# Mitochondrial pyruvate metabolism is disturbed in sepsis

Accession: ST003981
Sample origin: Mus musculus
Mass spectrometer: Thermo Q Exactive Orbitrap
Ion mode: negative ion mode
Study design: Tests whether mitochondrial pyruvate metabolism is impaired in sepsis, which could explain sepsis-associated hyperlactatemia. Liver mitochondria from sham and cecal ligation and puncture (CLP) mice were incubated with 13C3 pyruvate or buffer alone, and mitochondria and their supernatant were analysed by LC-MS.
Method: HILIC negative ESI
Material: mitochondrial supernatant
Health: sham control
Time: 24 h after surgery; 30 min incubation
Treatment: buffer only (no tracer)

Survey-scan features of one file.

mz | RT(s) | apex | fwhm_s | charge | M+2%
209.165 | 1677 | 3.4e5 | 28 | - | -
455.275 | 1677 | 3.1e5 | 23 | - | -
171.139 | 1678 | 4.3e6 | 19 | - | -
308.222 | 1678 | 2.6e6 | 16 | 1 | -
244.191 | 1678 | 3.8e5 | 11 | - | -
98.061 | 1678 | 3.5e5 | 40 | - | -
481.327 | 1678 | 1.2e6 | 31 | - | -
483.307 | 1678 | 4.7e5 | 22 | - | -
284.241 | 1678 | 4.3e5 | 18 | - | -
295.246 | 1678 | 3.0e5 | 9 | - | -
343.258 | 1679 | 3.7e6 | 16 | 1 | -
413.301 | 1679 | 2.3e6 | 87 | - | -
360.237 | 1679 | 1.3e6 | 24 | - | -
413.337 | 1679 | 4.7e5 | 37 | - | -
369.310 | 1679 | 4.5e5 | 18 | - | -
281.141 | 1679 | 4.1e5 | 10 | - | -
336.193 | 1679 | 3.5e5 | 14 | - | -
396.274 | 1680 | 1.9e6 | 25 | - | -
125.097 | 1680 | 1.1e6 | 42 | - | -
213.197 | 1680 | 9.1e5 | 17 | - | -
428.312 | 1680 | 7.4e5 | 16 | - | -
211.181 | 1680 | 4.3e5 | 21 | - | -
356.278 | 1680 | 3.7e5 | 10 | - | -
323.232 | 1680 | 3.0e6 | 14 | 1 | -
383.253 | 1680 | 1.7e6 | 17 | - | -
382.258 | 1680 | 8.2e5 | 122 | - | -
397.277 | 1681 | 4.1e5 | 25 | - | -
229.180 | 1681 | 3.5e5 | 11 | - | -
283.238 | 1682 | 2.4e6 | 17 | - | -
401.328 | 1682 | 9.1e5 | 20 | - | -
414.304 | 1682 | 6.6e5 | 23 | - | -
482.331 | 1682 | 3.3e5 | 13 | - | -
353.279 | 1682 | 1.8e6 | 28 | - | -
359.253 | 1682 | 1.2e6 | 22 | - | -
335.268 | 1682 | 9.6e5 | 33 | - | -
389.256 | 1682 | 3.9e5 | 28 | - | -
368.290 | 1682 | 3.2e5 | 15 | - | -
480.315 | 1682 | 3.0e5 | 14 | - | -
427.353 | 1683 | 4.4e5 | 22 | - | -
384.257 | 1683 | 3.7e5 | 13 | - | -
262.180 | 1684 | 1.3e6 | 24 | - | -
383.326 | 1684 | 6.9e5 | 15 | - | -
313.237 | 1684 | 5.0e5 | 23 | - | -
257.165 | 1684 | 3.2e5 | 13 | - | -
339.299 | 1684 | 3.4e6 | 24 | - | -
400.269 | 1684 | 5.1e5 | 36 | - | -
357.237 | 1685 | 3.5e6 | 16 | 1 | -
320.221 | 1685 | 1.7e6 | 37 | 1 | -
325.211 | 1685 | 1.3e6 | 16 | 1 | -
479.312 | 1685 | 1.1e6 | 41 | - | -
407.254 | 1685 | 3.8e5 | 48 | - | -
309.206 | 1685 | 1.5e6 | 12 | 1 | -
385.232 | 1685 | 5.4e5 | 14 | - | -
249.149 | 1686 | 1.3e6 | 11 | - | -
246.113 | 1686 | 9.6e5 | 15 | - | -
317.198 | 1686 | 8.5e5 | 14 | - | -
281.222 | 1686 | 8.6e6 | 14 | 1 | -
263.212 | 1686 | 1.5e6 | 14 | - | -
285.206 | 1686 | 1.3e6 | 13 | - | -
391.258 | 1686 | 3.5e5 | 39 | - | -
319.214 | 1686 | 3.3e5 | 12 | - | -
341.242 | 1687 | 7.0e6 | 14 | 1 | -
340.303 | 1687 | 7.2e5 | 23 | - | -
354.282 | 1687 | 4.4e5 | 28 | - | -
383.290 | 1688 | 5.8e5 | 41 | - | -
310.164 | 1688 | 3.3e5 | 15 | - | -
268.227 | 1688 | 9.4e5 | 20 | - | -
456.307 | 1688 | 5.9e5 | 13 | - | -
412.316 | 1688 | 5.7e5 | 17 | - | -
260.164 | 1688 | 4.8e5 | 15 | - | -
508.375 | 1688 | 3.1e5 | 16 | - | -
509.359 | 1689 | 9.3e5 | 18 | - | -
315.263 | 1689 | 5.2e5 | 19 | - | -
415.280 | 1689 | 3.5e5 | 16 | - | -
169.012 | 1689 | 3.1e5 | 14 | - | -
139.076 | 1690 | 2.9e6 | 15 | - | -
318.182 | 1690 | 2.7e6 | 15 | 1 | 32
328.247 | 1690 | 2.4e6 | 28 | - | -
414.368 | 1690 | 6.7e5 | 17 | - | -
329.214 | 1690 | 4.3e5 | 13 | - | -
367.295 | 1690 | 3.8e5 | 34 | - | -
469.364 | 1690 | 3.5e5 | 31 | - | -
384.237 | 1690 | 1.0e6 | 24 | - | -
335.209 | 1690 | 5.3e5 | 18 | - | -
282.214 | 1691 | 3.4e5 | 10 | - | -
212.080 | 1691 | 3.3e5 | 46 | - | -
299.232 | 1692 | 4.9e6 | 17 | 1 | -
329.251 | 1692 | 5.1e5 | 17 | - | -
315.227 | 1692 | 4.9e5 | 17 | - | -
344.233 | 1692 | 3.8e5 | 7 | - | -
401.301 | 1692 | 3.8e5 | 38 | - | -
140.080 | 1692 | 3.3e5 | 5 | - | -
368.242 | 1692 | 1.8e6 | 75 | 1 | -
346.249 | 1692 | 4.9e5 | 21 | - | -
274.165 | 1692 | 3.2e5 | 66 | - | -
265.180 | 1692 | 3.1e5 | 13 | - | -
437.337 | 1693 | 4.1e5 | 20 | - | -
409.306 | 1693 | 8.6e6 | 11 | 1 | 3
320.198 | 1693 | 3.6e6 | 20 | 1 | -
126.092 | 1693 | 7.1e5 | 13 | - | -
405.259 | 1693 | 4.6e5 | 17 | - | -
330.227 | 1694 | 3.3e6 | 18 | 1 | -
252.160 | 1694 | 2.3e6 | 14 | 1 | -
511.375 | 1694 | 9.6e5 | 18 | - | -
263.164 | 1694 | 3.0e5 | 10 | - | -
316.211 | 1694 | 5.4e5 | 20 | - | -
323.195 | 1694 | 4.8e5 | 13 | - | -
422.301 | 1694 | 4.6e5 | 18 | - | -
264.159 | 1695 | 3.5e5 | 25 | - | -
310.237 | 1696 | 2.2e6 | 13 | 1 | -
279.206 | 1696 | 2.0e6 | 16 | 1 | -
510.464 | 1696 | 3.6e5 | 14 | - | -
347.232 | 1696 | 3.5e5 | 48 | - | -
286.229 | 1696 | 5.1e5 | 19 | - | -
328.222 | 1696 | 4.1e5 | 18 | - | -
512.378 | 1696 | 3.3e5 | 11 | - | -
284.230 | 1696 | 3.0e5 | 9 | - | -
322.195 | 1697 | 1.2e6 | 20 | - | -
102.932 | 1697 | 3.1e5 | 8 | - | -
296.222 | 1698 | 9.4e5 | 33 | - | -
213.074 | 1698 | 3.9e5 | 62 | - | -
469.328 | 1698 | 8.5e5 | 16 | - | -
427.280 | 1699 | 2.0e6 | 21 | 1 | -
403.235 | 1699 | 3.5e5 | 14 | - | -
277.143 | 1699 | 3.4e5 | 17 | - | -
463.317 | 1700 | 1.5e6 | 17 | 1 | -
318.206 | 1700 | 3.8e5 | 33 | - | -
491.312 | 1700 | 3.3e5 | 47 | - | -
284.149 | 1700 | 3.0e5 | 14 | - | -
313.077 | 1700 | 3.6e6 | 12 | - | -
257.211 | 1700 | 4.8e5 | 16 | - | -
91.022 | 1700 | 4.1e5 | 10 | - | -
287.233 | 1700 | 3.3e5 | 14 | - | -
419.103 | 1701 | 9.0e5 | 42 | - | -
361.269 | 1701 | 5.6e5 | 14 | - | -
372.257 | 1701 | 7.4e5 | 26 | - | -
264.196 | 1702 | 2.3e6 | 17 | 1 | -
183.139 | 1702 | 1.1e6 | 28 | - | -
251.152 | 1702 | 6.9e5 | 17 | - | -
359.082 | 1702 | 6.3e5 | 35 | - | -
258.196 | 1702 | 3.1e5 | 14 | - | -
371.326 | 1703 | 4.8e6 | 20 | 1 | -
371.253 | 1703 | 3.4e6 | 28 | - | -
484.411 | 1703 | 5.5e5 | 16 | - | -
314.232 | 1705 | 9.5e5 | 17 | - | -
314.076 | 1705 | 6.9e5 | 12 | - | -
267.178 | 1705 | 3.0e5 | 68 | - | -
358.258 | 1705 | 3.7e6 | 20 | 1 | -
145.014 | 1705 | 3.3e5 | 45 | - | -
128.108 | 1706 | 1.9e6 | 19 | - | -
108.996 | 1706 | 1.4e6 | 152 | - | -
315.074 | 1706 | 4.8e5 | 13 | - | -
381.238 | 1706 | 3.7e5 | 28 | - | -
364.247 | 1706 | 3.0e5 | 25 | - | -
407.290 | 1707 | 1.5e6 | 17 | - | -
222.149 | 1707 | 9.7e5 | 21 | - | -
351.263 | 1707 | 1.1e7 | 14 | 1 | -
185.154 | 1707 | 2.6e6 | 17 | 1 | -
425.300 | 1708 | 3.0e6 | 15 | 1 | -
169.017 | 1708 | 2.0e6 | 239 | - | -
123.081 | 1708 | 4.4e5 | 17 | - | -
355.294 | 1708 | 6.7e5 | 25 | - | -
818.587 | 1708 | 3.5e5 | 8 | - | -
374.264 | 1708 | 3.4e5 | 26 | - | -
387.240 | 1709 | 5.5e5 | 24 | - | -
326.241 | 1709 | 3.3e5 | 5 | - | -
401.256 | 1709 | 3.2e5 | 12 | - | -
288.217 | 1709 | 3.0e5 | 8 | - | -
392.363 | 1711 | 5.5e5 | 14 | - | -
479.385 | 1711 | 3.8e5 | 18 | - | -
452.385 | 1711 | 3.7e5 | 14 | - | -
213.074 | 1711 | 3.2e5 | 2 | - | -
328.239 | 1711 | 1.2e6 | 17 | - | -
394.278 | 1711 | 4.2e5 | 18 | - | -
304.185 | 1712 | 4.5e5 | 18 | - | -
408.293 | 1712 | 4.2e5 | 18 | - | -
313.220 | 1712 | 3.4e5 | 14 | - | -
302.232 | 1712 | 1.3e6 | 18 | - | -
453.296 | 1712 | 6.3e5 | 101 | - | -
326.242 | 1712 | 5.9e5 | 6 | - | -
467.312 | 1712 | 5.2e5 | 33 | - | -
393.274 | 1713 | 1.8e6 | 16 | - | -
423.285 | 1713 | 1.1e6 | 20 | 1 | -
451.317 | 1713 | 7.9e5 | 32 | - | -
352.211 | 1713 | 5.3e5 | 21 | - | -
465.296 | 1713 | 4.6e5 | 119 | - | -
72.993 | 1713 | 3.9e5 | 283 | - | -
362.195 | 1714 | 5.0e5 | 16 | - | -
533.432 | 1714 | 4.6e5 | 13 | - | -
399.240 | 1714 | 4.2e5 | 13 | - | -
265.147 | 1715 | 1.0e7 | 2 | - | -
302.188 | 1715 | 1.3e6 | 17 | 1 | -
363.263 | 1715 | 1.2e6 | 17 | 1 | -
347.203 | 1715 | 5.8e5 | 14 | - | -
272.222 | 1715 | 4.6e5 | 18 | - | -
435.322 | 1715 | 4.5e5 | 25 | - | -
328.190 | 1715 | 3.8e5 | 10 | - | -
818.587 | 1715 | 3.8e5 | 3 | - | -
426.321 | 1715 | 3.2e5 | 16 | - | -
233.154 | 1715 | 4.1e6 | 14 | 1 | -
309.253 | 1715 | 8.4e5 | 20 | - | -
349.284 | 1715 | 7.1e5 | 23 | - | -
412.288 | 1715 | 5.7e5 | 62 | - | -
495.307 | 1715 | 3.7e5 | 52 | - | -
279.195 | 1716 | 9.2e5 | 11 | - | -
370.277 | 1716 | 9.0e5 | 29 | - | -
346.200 | 1717 | 2.8e6 | 16 | - | -
411.285 | 1717 | 2.4e6 | 59 | - | -
417.311 | 1717 | 5.3e5 | 15 | - | -
326.242 | 1717 | 4.3e5 | 8 | - | -
818.587 | 1717 | 4.1e5 | 3 | - | -
477.333 | 1717 | 2.0e6 | 15 | 1 | -
147.030 | 1717 | 4.6e5 | 274 | - | -
350.231 | 1718 | 1.9e6 | 16 | - | -
269.211 | 1718 | 1.3e6 | 32 | - | -
322.237 | 1718 | 9.5e5 | 27 | - | -
213.074 | 1719 | 3.4e5 | 8 | - | -
345.229 | 1719 | 3.1e5 | 9 | - | -
493.364 | 1719 | 4.7e5 | 22 | - | -
368.152 | 1719 | 4.3e5 | 63 | - | -
536.406 | 1719 | 3.5e5 | 24 | - | -
389.256 | 1719 | 3.4e5 | 21 | - | -
266.147 | 1720 | 9.8e5 | 11 | - | -
96.960 | 1720 | 5.0e5 | 13 | - | -
818.587 | 1720 | 4.3e5 | 6 | 1 | -
354.263 | 1720 | 2.0e6 | 16 | 1 | -
311.221 | 1720 | 9.8e5 | 11 | - | -
429.332 | 1720 | 5.5e5 | 18 | - | -
351.235 | 1720 | 4.1e5 | 16 | - | -
347.149 | 1721 | 4.5e5 | 10 | - | -
295.238 | 1721 | 7.5e5 | 13 | - | -
453.288 | 1721 | 5.1e5 | 13 | - | -
505.327 | 1721 | 3.5e5 | 50 | - | -
429.296 | 1722 | 1.7e6 | 20 | - | -
368.326 | 1722 | 5.4e5 | 13 | - | -
299.232 | 1723 | 3.0e6 | 16 | 1 | -
423.321 | 1723 | 1.0e6 | 41 | 1 | -
267.151 | 1723 | 7.5e5 | 11 | - | -
298.237 | 1723 | 5.0e5 | 21 | - | -
313.248 | 1723 | 3.7e5 | 54 | - | -
398.290 | 1723 | 1.3e6 | 43 | 1 | -
384.274 | 1723 | 1.0e6 | 30 | - | -
338.268 | 1723 | 6.7e5 | 64 | - | -
96.960 | 1723 | 5.5e5 | 11 | - | -
360.237 | 1723 | 3.1e5 | 5 | - | -
356.261 | 1723 | 3.0e5 | 10 | - | -
495.354 | 1724 | 3.1e5 | 7 | - | -
401.301 | 1725 | 6.2e5 | 17 | - | -
379.258 | 1725 | 7.2e5 | 46 | - | -
408.274 | 1725 | 5.3e5 | 17 | - | -
170.155 | 1725 | 3.5e5 | 13 | - | -
405.251 | 1725 | 3.2e5 | 17 | - | -
415.316 | 1726 | 1.3e6 | 31 | 1 | -
578.490 | 1726 | 8.3e5 | 128 | - | -
461.301 | 1726 | 4.1e5 | 43 | - | -
430.299 | 1726 | 3.5e5 | 20 | - | -
333.253 | 1726 | 3.4e5 | 20 | - | -
352.247 | 1727 | 3.3e6 | 18 | 1 | -
262.180 | 1727 | 1.2e6 | 16 | - | -
818.587 | 1727 | 5.2e5 | 5 | - | -
436.317 | 1727 | 1.5e6 | 14 | 1 | -
400.288 | 1727 | 6.6e5 | 14 | - | -
457.327 | 1727 | 5.4e5 | 16 | - | -
335.209 | 1727 | 4.1e5 | 14 | - | -
370.258 | 1728 | 1.2e6 | 17 | 1 | -
419.254 | 1728 | 6.4e5 | 17 | - | -
254.248 | 1728 | 5.9e5 | 13 | - | -
358.277 | 1728 | 3.1e5 | 9 | - | -
197.154 | 1728 | 1.1e6 | 29 | - | -
247.169 | 1728 | 5.3e5 | 17 | - | -
250.180 | 1728 | 3.3e5 | 24 | - | -
399.285 | 1729 | 2.8e6 | 15 | - | -
384.285 | 1729 | 6.1e5 | 20 | - | -
100.077 | 1729 | 3.5e5 | 124 | - | -
128.072 | 1729 | 3.3e5 | 99 | - | -
444.307 | 1730 | 1.1e6 | 20 | - | -
397.277 | 1730 | 3.6e5 | 21 | - | -
323.269 | 1731 | 3.3e5 | 22 | - | -
372.274 | 1731 | 3.0e5 | 14 | - | -
181.123 | 1731 | 3.3e5 | 30 | - | -
427.353 | 1731 | 3.2e5 | 15 | - | -
310.237 | 1731 | 3.2e5 | 49 | - | -
297.151 | 1732 | 1.0e7 | 13 | 1 | 5
818.586 | 1732 | 4.2e5 | 3 | - | -
364.247 | 1732 | 4.1e5 | 39 | - | -
361.211 | 1733 | 5.3e5 | 14 | - | -
453.369 | 1734 | 9.2e6 | 18 | 1 | 4
393.347 | 1734 | 6.7e6 | 21 | - | -
429.324 | 1734 | 1.1e6 | 18 | - | -
480.344 | 1734 | 4.4e5 | 17 | - | -
431.321 | 1734 | 4.0e5 | 14 | - | -
381.238 | 1734 | 3.7e5 | 20 | - | -
439.353 | 1736 | 5.4e5 | 25 | - | -
394.350 | 1736 | 1.7e6 | 20 | - | -
343.294 | 1737 | 5.2e5 | 22 | - | -
470.396 | 1737 | 3.8e5 | 17 | - | -
818.587 | 1738 | 5.2e5 | 9 | - | -
334.200 | 1738 | 3.0e5 | 18 | - | -
332.221 | 1738 | 7.7e5 | 16 | - | -
293.211 | 1738 | 3.3e5 | 18 | - | -
424.269 | 1738 | 3.2e5 | 21 | - | -
271.227 | 1739 | 2.6e6 | 15 | 1 | -
392.242 | 1739 | 1.0e6 | 13 | - | -
206.155 | 1739 | 4.4e5 | 24 | - | -
477.296 | 1739 | 3.6e5 | 52 | - | -
459.286 | 1739 | 3.3e5 | 16 | - | -
214.081 | 1739 | 3.0e5 | 12 | - | -
437.337 | 1741 | 1.5e6 | 14 | - | -
295.226 | 1741 | 1.1e6 | 16 | - | -
466.364 | 1741 | 5.3e5 | 14 | - | -
497.322 | 1741 | 4.8e5 | 33 | - | -
417.274 | 1741 | 4.1e5 | 132 | - | -
471.322 | 1742 | 3.0e5 | 13 | - | -
310.176 | 1742 | 4.0e6 | 2 | - | -
221.154 | 1743 | 1.4e6 | 14 | - | -
186.150 | 1743 | 3.0e5 | 24 | - | -
346.258 | 1744 | 8.7e5 | 30 | - | -
347.232 | 1744 | 5.8e5 | 22 | - | -
405.274 | 1744 | 4.5e5 | 94 | - | -
438.341 | 1744 | 4.1e5 | 13 | - | -
199.170 | 1744 | 2.3e6 | 14 | - | -
441.296 | 1744 | 1.7e6 | 17 | - | -
311.269 | 1744 | 1.0e6 | 18 | - | -
475.317 | 1744 | 7.0e5 | 16 | - | -
531.344 | 1744 | 3.5e5 | 18 | - | -
337.256 | 1744 | 3.1e5 | 24 | - | -
465.333 | 1745 | 1.9e6 | 14 | 1 | -
493.328 | 1745 | 5.1e5 | 29 | - | -
433.306 | 1746 | 2.1e6 | 14 | 1 | -
212.070 | 1746 | 4.3e5 | 80 | - | -
200.173 | 1746 | 3.0e5 | 12 | - | -
426.304 | 1747 | 2.3e6 | 14 | - | -
336.253 | 1747 | 1.3e6 | 56 | - | -
258.206 | 1747 | 6.5e5 | 14 | - | -
325.248 | 1747 | 3.0e5 | 22 | - | -
367.295 | 1747 | 6.2e5 | 33 | - | -
442.299 | 1747 | 4.4e5 | 18 | - | -
458.322 | 1747 | 3.9e5 | 13 | - | -
434.301 | 1747 | 3.4e5 | 13 | - | -
336.216 | 1747 | 3.0e5 | 32 | - | -
401.256 | 1748 | 1.2e6 | 15 | 1 | 32
400.305 | 1748 | 5.2e5 | 29 | - | -
184.170 | 1748 | 3.2e5 | 10 | - | -
234.113 | 1749 | 9.8e5 | 14 | - | -
340.247 | 1749 | 9.7e5 | 17 | - | -
412.288 | 1749 | 3.5e5 | 16 | - | -
425.300 | 1749 | 8.9e6 | 14 | - | -
279.162 | 1750 | 5.0e5 | 12 | - | -
379.295 | 1750 | 3.1e5 | 27 | - | -
436.289 | 1750 | 3.1e5 | 22 | - | -
328.247 | 1752 | 5.9e6 | 13 | 1 | -
284.222 | 1753 | 4.9e6 | 16 | 1 | -
268.227 | 1753 | 1.9e6 | 14 | 1 | -
278.222 | 1753 | 8.6e5 | 13 | - | -
313.237 | 1753 | 4.8e5 | 14 | - | -
314.232 | 1753 | 3.0e5 | 13 | - | -
159.066 | 1753 | 3.0e5 | 103 | - | -
488.349 | 1753 | 7.0e5 | 14 | - | -
421.342 | 1753 | 4.1e5 | 24 | - | -
371.290 | 1754 | 7.7e6 | 12 | 1 | -
330.227 | 1754 | 1.6e6 | 18 | 1 | -
325.284 | 1754 | 5.7e5 | 13 | - | -
213.074 | 1754 | 4.3e5 | 45 | - | -
180.176 | 1754 | 3.8e5 | 10 | - | -
385.305 | 1755 | 1.2e6 | 20 | - | -
433.342 | 1755 | 3.7e5 | 15 | - | -
427.280 | 1755 | 3.3e6 | 15 | 1 | -
252.160 | 1756 | 2.1e6 | 14 | 1 | -
334.237 | 1756 | 1.9e6 | 13 | - | -
447.322 | 1756 | 7.2e5 | 17 | 1 | -
818.587 | 1756 | 7.1e5 | 17 | - | -
403.236 | 1756 | 5.6e5 | 11 | - | -
212.080 | 1756 | 3.5e5 | 9 | - | -
494.395 | 1757 | 4.1e5 | 19 | - | -
335.240 | 1758 | 4.0e5 | 16 | - | -
102.056 | 1758 | 3.9e5 | 62 | - | -
313.174 | 1758 | 3.0e5 | 10 | - | -
313.163 | 1758 | 8.0e5 | 12 | - | -
208.170 | 1758 | 3.0e5 | 10 | - | -
365.279 | 1759 | 2.2e6 | 35 | 1 | -
412.269 | 1759 | 1.3e6 | 16 | 1 | -
347.268 | 1759 | 4.4e5 | 15 | - | -
252.196 | 1759 | 3.5e5 | 73 | - | -
818.587 | 1761 | 8.0e5 | 4 | - | -
333.253 | 1761 | 3.3e5 | 22 | - | -
436.390 | 1761 | 4.4e5 | 12 | - | -
494.359 | 1761 | 3.7e5 | 16 | - | -
256.191 | 1761 | 3.3e5 | 16 | - | -
386.289 | 1762 | 4.4e6 | 14 | - | -
441.332 | 1763 | 7.5e5 | 19 | - | -
309.253 | 1763 | 4.7e5 | 17 | - | -
470.359 | 1763 | 3.8e5 | 50 | - | -
183.139 | 1763 | 4.6e5 | 20 | - | -
236.128 | 1763 | 3.7e5 | 26 | - | -
390.263 | 1763 | 3.1e5 | 20 | - | -
387.293 | 1764 | 1.0e6 | 14 | - | -
393.310 | 1764 | 4.0e5 | 31 | - | -
369.274 | 1765 | 4.3e6 | 29 | 1 | -
818.587 | 1765 | 9.3e5 | 5 | - | -
200.173 | 1765 | 3.7e5 | 13 | - | -
